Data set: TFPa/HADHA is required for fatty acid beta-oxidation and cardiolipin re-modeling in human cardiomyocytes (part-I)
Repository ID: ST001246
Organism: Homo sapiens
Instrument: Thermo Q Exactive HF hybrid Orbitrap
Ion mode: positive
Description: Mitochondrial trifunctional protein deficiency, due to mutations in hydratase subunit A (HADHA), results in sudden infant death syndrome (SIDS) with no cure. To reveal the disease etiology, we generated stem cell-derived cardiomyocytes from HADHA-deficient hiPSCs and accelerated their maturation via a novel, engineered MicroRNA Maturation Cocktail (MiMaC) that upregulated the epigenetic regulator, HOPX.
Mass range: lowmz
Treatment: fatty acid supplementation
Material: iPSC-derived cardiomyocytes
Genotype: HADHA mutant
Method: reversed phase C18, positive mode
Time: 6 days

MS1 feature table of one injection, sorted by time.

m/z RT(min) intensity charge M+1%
342.1677 11.72 1.8e5 - -
210.3148 11.72 1.7e5 - -
383.3670 11.73 4.3e5 1 35
794.7967 11.73 3.4e5 - -
198.1766 11.73 2.0e5 - -
303.1467 11.74 2.3e5 - -
214.0326 11.74 2.0e5 - -
214.9529 11.74 1.9e5 - -
917.8717 11.75 2.6e5 - -
194.1175 11.75 1.7e5 - -
130.1528 11.76 2.4e5 - -
795.7984 11.76 2.1e5 - -
213.1597 11.77 4.6e5 - -
214.1053 11.77 3.4e5 - -
986.9102 11.78 1.2e6 1 82
991.8659 11.78 4.6e5 1 57
1005.9607 11.78 1.9e5 - -
1044.9870 11.78 1.8e5 1 98
144.1383 11.78 1.6e5 - -
934.8792 11.78 1.7e6 1 65
965.8498 11.78 6.2e5 1 66
1030.9725 11.78 3.1e5 1 69
939.8342 11.79 5.1e5 1 68
214.1452 11.79 2.0e5 - -
217.9698 11.79 1.6e5 - -
908.8638 11.79 9.4e5 1 69
1004.9574 11.79 3.0e5 - -
1056.9876 11.79 2.3e5 - -
166.0976 11.79 1.9e5 - -
210.3122 11.79 1.6e5 - -
1018.9705 11.79 1.5e5 - -
214.1000 11.80 8.5e5 - -
214.1086 11.80 3.9e5 - -
304.2125 11.80 2.3e5 - -
913.8182 11.80 2.3e5 1 57
142.0040 11.80 2.1e5 - -
217.9666 11.80 1.9e5 - -
415.2115 11.82 1.7e5 - -
1017.8807 11.82 1.5e5 - -
190.0500 11.82 1.6e5 - -
130.1646 11.83 3.1e5 - -
414.2694 11.84 9.1e5 1 15
317.1146 11.84 4.9e5 1 11
579.2925 11.84 3.1e5 1 46
228.1961 11.84 1.6e5 - -
214.1018 11.85 8.7e5 - -
130.1616 11.86 6.9e5 - -
1012.9251 11.86 4.2e5 1 68
1038.9418 11.86 3.2e5 1 90
158.0963 11.86 1.5e5 - -
196.1446 11.87 1.5e5 - -
808.8115 11.87 7.2e5 1 55
149.0307 11.87 2.6e5 - -
283.8397 11.87 1.8e5 - -
256.8204 11.88 3.6e5 - -
281.8426 11.88 1.6e5 - -
132.1656 11.89 2.0e5 - -
918.8837 11.89 1.7e5 1 92
691.4177 11.89 1.5e5 - -
187.0575 11.89 5.1e5 1 12
149.0162 11.89 3.2e5 - -
130.1660 11.89 2.2e5 - -
892.8687 11.90 4.9e5 1 67
871.8087 11.90 3.4e5 1 60
254.8237 11.90 3.0e5 - -
897.8234 11.90 2.0e5 1 76
866.8533 11.91 7.2e5 1 62
663.4531 11.91 3.6e5 - -
593.5865 11.91 2.1e5 - -
325.2202 11.91 2.1e5 - -
936.9304 11.91 1.8e5 1 74
565.5554 11.91 1.7e5 - -
130.0500 11.91 1.5e5 - -
339.3452 11.91 1.5e5 - -
369.3514 11.92 1.7e6 1 25
752.7274 11.92 3.7e5 1 44
214.0800 11.93 1.1e6 - -
196.8651 11.93 2.1e5 - -
152.0473 11.93 1.6e5 - -
208.8911 11.93 1.5e5 - -
214.0739 11.94 4.6e5 - -
750.5574 11.94 3.1e5 1 58
214.0332 11.94 2.2e5 - -
419.3152 11.95 3.7e5 - -
432.2376 11.95 2.4e5 - -
537.3945 11.95 2.1e5 - -
944.8990 11.95 1.9e5 1 82
217.9697 11.95 1.8e5 - -
226.2169 11.95 1.7e5 - -
214.1004 11.95 1.0e6 - -
822.8269 11.95 7.4e5 1 72
247.1665 11.95 2.7e5 - -
214.1483 11.95 2.1e5 - -
664.4565 11.95 1.8e5 - -
157.1164 11.96 1.5e5 - -
429.2405 11.96 1.5e5 - -
988.9257 11.97 1.2e6 1 70
962.9100 11.97 8.4e5 - -
1014.9410 11.97 6.1e5 1 77
993.8809 11.97 3.1e5 - -
